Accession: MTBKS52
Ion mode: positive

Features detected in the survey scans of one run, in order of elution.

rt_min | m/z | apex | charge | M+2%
15.36 | 551.542 | 1.5e1 | - | -
15.36 | 154.975 | 1.3e1 | - | -
15.36 | 511.512 | 1.1e1 | - | -
15.36 | 102.007 | 9.7e0 | - | -
15.36 | 111.276 | 9.1e0 | - | -
15.36 | 716.704 | 8.1e0 | - | -
15.37 | 562.528 | 3.3e1 | - | -
15.37 | 156.997 | 1.5e1 | - | -
15.37 | 568.567 | 2.7e1 | - | -
15.37 | 510.516 | 2.5e1 | - | -
15.37 | 660.650 | 1.7e1 | - | -
15.37 | 539.538 | 1.6e1 | - | -
15.37 | 700.669 | 1.5e1 | - | -
15.37 | 100.960 | 1.5e1 | - | -
15.37 | 555.569 | 1.2e1 | - | -
15.37 | 111.690 | 1.1e1 | - | -
15.37 | 587.537 | 9.1e0 | - | -
15.37 | 717.183 | 7.1e0 | - | -
15.38 | 284.914 | 4.7e1 | - | -
15.38 | 637.659 | 1.1e1 | - | -
15.39 | 574.523 | 3.3e1 | - | -
15.39 | 644.609 | 2.0e1 | - | -
15.40 | 538.533 | 3.3e1 | - | -
15.40 | 592.588 | 3.1e1 | - | -
15.40 | 526.531 | 2.9e1 | - | -
15.40 | 563.536 | 2.2e1 | - | -
15.40 | 102.130 | 2.1e1 | - | -
15.40 | 182.198 | 1.2e1 | - | -
15.41 | 552.547 | 3.5e1 | - | -
15.41 | 540.545 | 3.3e1 | - | -
15.41 | 241.895 | 2.0e1 | - | -
15.42 | 186.982 | 4.8e1 | - | -
15.42 | 606.591 | 3.2e1 | - | -
15.42 | 638.676 | 1.8e1 | - | -
15.42 | 666.684 | 1.2e1 | - | -
15.42 | 532.502 | 2.2e1 | - | -
15.42 | 686.664 | 1.8e1 | - | -
15.42 | 656.595 | 1.6e1 | - | -
15.42 | 589.537 | 1.5e1 | - | -
15.42 | 554.429 | 8.2e0 | - | -
15.43 | 603.569 | 1.5e1 | - | -
15.43 | 717.183 | 7.1e0 | - | -
15.44 | 576.554 | 2.7e1 | - | -
15.44 | 623.618 | 1.4e1 | - | -
15.44 | 136.026 | 1.4e1 | - | -
15.44 | 495.473 | 9.1e0 | - | -
15.45 | 245.884 | 4.1e1 | - | -
15.45 | 590.565 | 3.6e1 | - | -
15.45 | 103.957 | 1.7e1 | - | -
15.45 | 674.664 | 1.7e1 | - | -
15.45 | 506.465 | 1.6e1 | - | -
15.45 | 649.628 | 1.1e1 | - | -
15.45 | 542.457 | 1.0e1 | - | -
15.46 | 624.643 | 2.5e1 | - | -
15.46 | 927.240 | 2.2e1 | - | -
15.46 | 568.584 | 2.2e1 | - | -
15.46 | 621.624 | 1.8e1 | - | -
15.47 | 562.534 | 3.7e1 | - | -
15.47 | 579.573 | 2.6e1 | - | -
15.47 | 548.514 | 2.5e1 | - | -
15.47 | 546.497 | 2.0e1 | - | -
15.47 | 484.488 | 1.6e1 | - | -
15.47 | 541.562 | 1.4e1 | - | -
15.47 | 101.963 | 9.1e0 | - | -
15.48 | 145.953 | 3.9e1 | - | -
15.48 | 564.553 | 3.4e1 | - | -
15.48 | 540.550 | 2.9e1 | - | -
15.48 | 581.578 | 1.6e1 | - | -
15.48 | 604.585 | 3.9e1 | - | -
15.48 | 165.994 | 3.2e1 | - | -
15.48 | 244.886 | 2.0e1 | - | -
15.48 | 539.529 | 1.7e1 | - | -
15.48 | 633.603 | 1.4e1 | - | -
15.49 | 113.973 | 1.3e1 | - | -
15.49 | 301.146 | 1.1e1 | - | -
15.49 | 154.974 | 6.1e0 | - | -
15.50 | 507.262 | 2.9e1 | - | -
15.51 | 117.963 | 1.4e1 | - | -
15.51 | 470.475 | 1.2e1 | - | -
15.52 | 284.915 | 4.3e1 | - | -
15.52 | 566.570 | 3.7e1 | - | -
15.52 | 662.656 | 2.7e1 | - | -
15.52 | 672.634 | 1.7e1 | - | -
15.52 | 480.451 | 1.7e1 | - | -
15.52 | 702.699 | 1.4e1 | - | -
15.52 | 149.023 | 1.1e1 | - | -
15.53 | 594.591 | 3.9e1 | - | -
15.53 | 592.578 | 3.9e1 | - | -
15.53 | 554.561 | 3.1e1 | - | -
15.53 | 618.593 | 3.0e1 | - | -
15.53 | 110.020 | 1.9e1 | - | -
15.53 | 562.525 | 3.3e1 | - | -
15.53 | 621.611 | 1.6e1 | - | -
15.53 | 601.560 | 1.5e1 | - | -
15.54 | 548.517 | 3.3e1 | - | -
15.54 | 593.577 | 2.4e1 | - | -
15.54 | 581.586 | 1.9e1 | - | -
15.54 | 674.655 | 1.8e1 | - | -
15.54 | 102.510 | 1.0e1 | - | -
15.55 | 576.548 | 4.1e1 | - | -
15.55 | 648.652 | 3.3e1 | - | -
15.55 | 586.541 | 1.8e1 | - | -
15.55 | 273.169 | 1.7e1 | - | -
15.55 | 136.023 | 1.5e1 | - | -
15.55 | 158.965 | 1.4e1 | - | -
15.55 | 654.585 | 9.1e0 | - | -
15.56 | 676.675 | 3.3e1 | - | -
15.56 | 607.590 | 1.9e1 | - | -
15.57 | 672.643 | 1.8e1 | - | -
15.57 | 113.963 | 9.1e0 | - | -
15.58 | 608.602 | 3.7e1 | - | -
15.58 | 632.610 | 2.9e1 | - | -
15.58 | 579.569 | 2.4e1 | - | -
15.58 | 646.631 | 2.2e1 | - | -
15.58 | 578.565 | 3.9e1 | - | -
15.58 | 602.560 | 3.6e1 | - | -
15.58 | 523.500 | 1.6e1 | - | -
15.58 | 182.196 | 1.6e1 | - | -
15.58 | 527.546 | 1.6e1 | - | -
15.58 | 147.938 | 1.3e1 | - | -
15.58 | 109.519 | 8.1e0 | - | -
15.59 | 142.994 | 3.4e1 | - | -
15.59 | 115.967 | 3.2e1 | - | -
15.59 | 518.473 | 1.6e1 | - | -
15.59 | 383.362 | 9.1e0 | - | -
15.60 | 562.545 | 3.7e1 | - | -
15.60 | 636.649 | 3.0e1 | - | -
15.60 | 534.492 | 2.9e1 | - | -
15.60 | 453.786 | 2.1e1 | - | -
15.60 | 114.017 | 1.8e1 | - | -
15.60 | 103.957 | 1.7e1 | - | -
15.60 | 542.565 | 1.5e1 | - | -
15.61 | 223.988 | 4.7e1 | - | -
15.61 | 145.956 | 3.2e1 | - | -
15.61 | 783.582 | 3.2e1 | - | -
15.61 | 588.549 | 2.7e1 | - | -
15.61 | 138.977 | 2.4e1 | - | -
15.61 | 537.528 | 2.1e1 | - | -
15.61 | 286.913 | 1.8e1 | - | -
15.61 | 555.575 | 1.6e1 | - | -
15.61 | 527.540 | 1.2e1 | - | -
15.62 | 612.552 | 1.9e1 | - | -
15.62 | 140.960 | 1.2e1 | - | -
15.62 | 504.481 | 8.1e0 | - | -
15.63 | 565.552 | 2.1e1 | - | -
15.64 | 582.596 | 2.9e1 | - | -
15.64 | 630.598 | 2.5e1 | - | -
15.64 | 674.433 | 1.7e1 | - | -
15.64 | 587.525 | 1.5e1 | - | -
15.64 | 137.967 | 1.1e1 | - | -
15.64 | 671.631 | 1.0e1 | - | -
15.64 | 113.518 | 1.0e1 | - | -
15.64 | 113.964 | 1.0e1 | - | -
15.64 | 522.498 | 3.1e1 | - | -
15.64 | 574.522 | 2.9e1 | - | -
15.64 | 649.620 | 2.3e1 | - | -
15.64 | 563.528 | 2.0e1 | - | -
15.64 | 468.449 | 1.0e1 | - | -
15.64 | 111.873 | 7.4e0 | - | -
15.65 | 634.637 | 2.8e1 | - | -
15.65 | 656.622 | 1.8e1 | - | -
15.65 | 633.612 | 1.8e1 | - | -
15.66 | 186.981 | 3.9e1 | - | -
15.66 | 561.512 | 1.8e1 | - | -
15.66 | 525.532 | 1.5e1 | - | -
15.66 | 102.505 | 8.1e0 | - | -
15.67 | 566.562 | 4.1e1 | - | -
15.67 | 624.638 | 3.4e1 | - | -
15.67 | 696.667 | 1.4e1 | - | -
15.67 | 156.992 | 1.2e1 | - | -
15.68 | 567.560 | 2.9e1 | - | -
15.68 | 523.513 | 2.0e1 | - | -
15.69 | 554.564 | 4.6e1 | - | -
15.69 | 578.564 | 4.5e1 | - | -
15.69 | 146.983 | 3.3e1 | - | -
15.69 | 674.670 | 2.6e1 | - | -
15.69 | 670.636 | 1.9e1 | - | -
15.69 | 613.535 | 1.5e1 | - | -
15.69 | 522.509 | 3.6e1 | - | -
15.69 | 620.614 | 3.3e1 | - | -
15.69 | 616.582 | 3.1e1 | - | -
15.69 | 602.560 | 3.0e1 | - | -
15.69 | 672.630 | 2.1e1 | - | -
15.69 | 114.016 | 2.0e1 | - | -
15.69 | 728.688 | 1.9e1 | - | -
15.69 | 575.535 | 1.9e1 | - | -
15.69 | 651.655 | 1.7e1 | - | -
15.69 | 691.679 | 1.5e1 | - | -
15.70 | 538.529 | 4.1e1 | - | -
15.70 | 553.551 | 2.8e1 | - | -
15.70 | 678.677 | 2.3e1 | - | -
15.70 | 547.491 | 1.4e1 | - | -
15.71 | 223.993 | 4.3e1 | - | -
15.71 | 508.481 | 2.4e1 | - | -
15.71 | 784.573 | 2.0e1 | - | -
15.71 | 103.958 | 1.7e1 | - | -
15.71 | 158.960 | 1.2e1 | - | -
15.71 | 760.500 | 1.1e1 | - | -
15.71 | 669.599 | 1.1e1 | - | -
15.72 | 604.585 | 3.8e1 | - | -
15.72 | 574.530 | 3.1e1 | - | -
15.72 | 690.683 | 2.0e1 | - | -
15.72 | 535.499 | 1.6e1 | - | -
15.72 | 583.605 | 1.5e1 | - | -
15.72 | 170.099 | 1.2e1 | - | -
15.72 | 413.262 | 1.2e1 | - | -
15.73 | 384.357 | 4.4e1 | - | -
15.73 | 594.604 | 4.0e1 | - | -
15.73 | 524.515 | 3.9e1 | - | -
15.73 | 607.597 | 2.4e1 | - | -
15.73 | 676.685 | 2.3e1 | - | -
15.73 | 581.580 | 2.1e1 | - | -
15.73 | 541.551 | 1.8e1 | - | -
15.73 | 110.020 | 1.5e1 | - | -
15.74 | 550.534 | 4.5e1 | - | -
15.74 | 538.539 | 4.5e1 | - | -
15.74 | 633.608 | 2.2e1 | - | -
15.74 | 927.252 | 2.1e1 | - | -
15.74 | 506.473 | 2.0e1 | - | -
15.74 | 533.489 | 1.5e1 | - | -
15.75 | 566.568 | 4.7e1 | - | -
15.75 | 614.561 | 2.9e1 | - | -
15.75 | 574.544 | 2.5e1 | - | -
15.75 | 537.511 | 2.4e1 | - | -
15.75 | 759.487 | 2.3e1 | - | -
15.75 | 688.687 | 1.7e1 | - | -
15.75 | 691.689 | 1.6e1 | - | -
15.75 | 453.781 | 1.4e1 | - | -
15.75 | 530.484 | 1.0e1 | - | -
15.75 | 562.537 | 3.9e1 | - | -
15.75 | 245.885 | 2.4e1 | - | -
15.75 | 115.968 | 2.3e1 | - | -
15.75 | 551.525 | 2.3e1 | - | -
15.75 | 658.642 | 2.0e1 | - | -
15.75 | 715.473 | 1.5e1 | - | -
15.75 | 521.498 | 1.4e1 | - | -
15.75 | 100.955 | 8.9e0 | - | -
15.76 | 522.501 | 2.6e1 | - | -
15.76 | 101.510 | 2.2e1 | - | -
15.76 | 661.629 | 1.9e1 | - | -
15.76 | 611.616 | 1.9e1 | - | -
15.76 | 273.170 | 1.6e1 | - | -
15.77 | 580.573 | 3.9e1 | - | -
15.77 | 542.554 | 2.4e1 | - | -
15.77 | 927.235 | 2.3e1 | - | -
15.78 | 590.565 | 4.5e1 | - | -
15.78 | 578.565 | 4.3e1 | - | -
15.78 | 397.214 | 3.4e1 | - | -
15.78 | 558.497 | 1.6e1 | - | -
15.78 | 561.517 | 1.5e1 | - | -
15.78 | 679.702 | 1.5e1 | - | -
15.79 | 590.555 | 4.6e1 | - | -
15.79 | 602.573 | 3.2e1 | - | -
15.79 | 102.130 | 2.7e1 | - | -
15.79 | 101.010 | 2.1e1 | - | -
15.79 | 614.581 | 2.0e1 | - | -
15.79 | 383.379 | 1.9e1 | - | -
15.79 | 637.646 | 1.7e1 | - | -
15.80 | 553.542 | 2.4e1 | - | -
15.80 | 618.593 | 3.6e1 | - | -
15.80 | 624.634 | 3.4e1 | - | -
15.80 | 529.555 | 6.1e0 | - | -
15.81 | 548.520 | 3.4e1 | - | -
15.81 | 638.663 | 2.9e1 | - | -
15.81 | 244.889 | 1.6e1 | - | -
15.81 | 396.235 | 1.2e1 | - | -
15.82 | 602.565 | 3.4e1 | - | -
15.82 | 186.983 | 3.3e1 | - | -
15.82 | 510.502 | 3.2e1 | - | -
15.82 | 526.528 | 3.1e1 | - | -
15.82 | 492.463 | 8.1e0 | - | -
15.83 | 534.501 | 3.1e1 | - | -
15.83 | 674.441 | 2.9e1 | - | -
15.83 | 609.608 | 2.5e1 | - | -
15.84 | 536.524 | 3.6e1 | - | -
15.84 | 644.613 | 3.2e1 | - | -
15.84 | 586.532 | 2.1e1 | - | -
15.84 | 518.465 | 1.6e1 | - | -
15.84 | 136.022 | 1.4e1 | - | -
15.84 | 705.688 | 9.1e0 | - | -
15.85 | 554.574 | 4.1e1 | - | -
15.85 | 595.600 | 3.5e1 | - | -
15.85 | 646.631 | 3.1e1 | - | -
15.85 | 714.482 | 3.0e1 | - | -
15.85 | 101.012 | 2.2e1 | - | -
15.85 | 535.509 | 2.1e1 | - | -
15.85 | 165.993 | 1.2e1 | - | -
15.85 | 301.151 | 1.1e1 | - | -
15.86 | 620.618 | 3.9e1 | - | -
15.86 | 114.017 | 1.4e1 | - | -
15.86 | 689.692 | 1.0e1 | - | -
15.86 | 582.592 | 3.5e1 | - | -
15.86 | 784.575 | 2.8e1 | - | -
15.86 | 339.353 | 2.4e1 | - | -
15.86 | 692.705 | 2.3e1 | - | -
15.86 | 674.662 | 2.3e1 | - | -
15.86 | 537.524 | 2.1e1 | - | -
15.86 | 656.597 | 2.0e1 | - | -
15.87 | 223.995 | 3.2e1 | - | -
15.87 | 526.535 | 3.1e1 | - | -
15.87 | 650.654 | 3.1e1 | - | -
15.87 | 574.526 | 2.6e1 | - | -
15.87 | 521.501 | 1.9e1 | - | -
15.88 | 714.479 | 4.3e1 | - | -
15.88 | 648.625 | 3.5e1 | - | -
15.88 | 644.598 | 2.5e1 | - | -
15.88 | 103.957 | 2.1e1 | - | -
15.88 | 600.560 | 2.0e1 | - | -
15.88 | 149.026 | 1.4e1 | - | -
15.88 | 639.142 | 1.1e1 | - | -
15.89 | 581.586 | 3.5e1 | - | -
15.89 | 145.960 | 2.4e1 | - | -
15.89 | 115.970 | 1.5e1 | - | -
15.90 | 610.624 | 3.6e1 | - | -
15.90 | 565.553 | 2.7e1 | - | -
15.90 | 284.916 | 2.5e1 | - | -
15.90 | 383.356 | 2.1e1 | - | -
15.90 | 509.487 | 1.4e1 | - | -
15.90 | 654.684 | 1.2e1 | - | -
15.90 | 575.420 | 1.0e1 | - | -
15.90 | 472.475 | 8.1e0 | - | -
15.91 | 243.892 | 4.5e1 | - | -
15.91 | 576.549 | 4.2e1 | - | -
15.91 | 536.518 | 3.9e1 | - | -
15.91 | 551.545 | 2.3e1 | - | -
15.91 | 549.511 | 1.6e1 | - | -
15.91 | 524.512 | 3.3e1 | - | -
15.91 | 928.250 | 1.4e1 | - | -
15.91 | 466.403 | 8.4e0 | - | -
15.92 | 550.532 | 4.7e1 | - | -
15.92 | 568.569 | 3.7e1 | - | -
15.92 | 589.558 | 2.3e1 | - | -
15.93 | 560.513 | 2.8e1 | - | -
15.93 | 413.265 | 1.9e1 | - | -
15.93 | 105.956 | 1.2e1 | - | -
15.94 | 594.602 | 4.3e1 | - | -
15.94 | 618.597 | 4.0e1 | - | -
15.94 | 600.547 | 1.9e1 | - | -
15.94 | 535.484 | 1.7e1 | - | -
15.94 | 716.696 | 1.5e1 | - | -
15.94 | 124.089 | 1.4e1 | - | -
15.94 | 112.085 | 1.3e1 | - | -
15.94 | 663.444 | 8.7e0 | - | -
15.95 | 538.535 | 4.3e1 | - | -
15.95 | 186.980 | 2.8e1 | - | -
15.95 | 612.619 | 2.5e1 | - | -
15.95 | 704.682 | 1.5e1 | - | -
15.95 | 215.128 | 1.4e1 | - | -
15.96 | 223.990 | 3.2e1 | - | -
15.96 | 561.521 | 2.6e1 | - | -
15.96 | 624.655 | 2.1e1 | - | -
15.96 | 631.593 | 1.7e1 | - | -
15.96 | 149.025 | 1.3e1 | - | -
15.97 | 617.596 | 2.4e1 | - | -
15.97 | 635.624 | 2.2e1 | - | -
15.97 | 496.476 | 2.1e1 | - | -
15.97 | 383.363 | 1.6e1 | - | -
15.97 | 136.026 | 1.2e1 | - | -
15.97 | 607.600 | 3.6e1 | - | -
15.97 | 548.511 | 3.4e1 | - | -
15.97 | 141.986 | 2.9e1 | - | -
15.97 | 567.567 | 2.8e1 | - | -
15.97 | 539.536 | 2.7e1 | - | -
15.97 | 640.649 | 2.3e1 | - | -
15.97 | 581.584 | 2.2e1 | - | -
15.98 | 664.683 | 3.1e1 | - | -
15.98 | 528.539 | 1.4e1 | - | -
15.98 | 105.961 | 8.9e0 | - | -
15.99 | 604.580 | 4.7e1 | - | -
15.99 | 582.581 | 3.3e1 | - | -
15.99 | 804.560 | 2.4e1 | - | -
15.99 | 656.606 | 2.1e1 | - | -
15.99 | 273.167 | 1.9e1 | - | -
15.99 | 708.510 | 9.1e0 | - | -
16.00 | 588.553 | 4.1e1 | - | -
16.00 | 674.431 | 3.3e1 | - | -
16.00 | 142.989 | 1.6e1 | - | -
16.01 | 578.563 | 4.8e1 | - | -
16.01 | 564.555 | 4.5e1 | - | -
16.01 | 590.569 | 4.1e1 | - | -
16.01 | 547.503 | 2.0e1 | - | -
16.01 | 629.584 | 1.7e1 | - | -
16.01 | 691.703 | 1.4e1 | - | -
16.01 | 518.471 | 1.2e1 | - | -
16.02 | 620.614 | 4.4e1 | - | -
16.02 | 560.519 | 2.3e1 | - | -
16.02 | 688.665 | 2.3e1 | - | -
16.02 | 927.238 | 2.1e1 | - | -
16.02 | 700.666 | 2.1e1 | - | -
16.02 | 286.909 | 8.2e0 | - | -
16.02 | 112.515 | 2.5e1 | - | -
16.02 | 674.653 | 2.2e1 | - | -
16.02 | 520.490 | 1.9e1 | - | -
16.02 | 728.691 | 1.3e1 | - | -
16.02 | 559.507 | 1.2e1 | - | -
16.02 | 352.317 | 6.7e0 | - | -
16.03 | 522.499 | 3.1e1 | - | -
16.03 | 591.550 | 2.8e1 | - | -
16.03 | 537.527 | 2.6e1 | - | -
16.03 | 339.344 | 2.3e1 | - | -
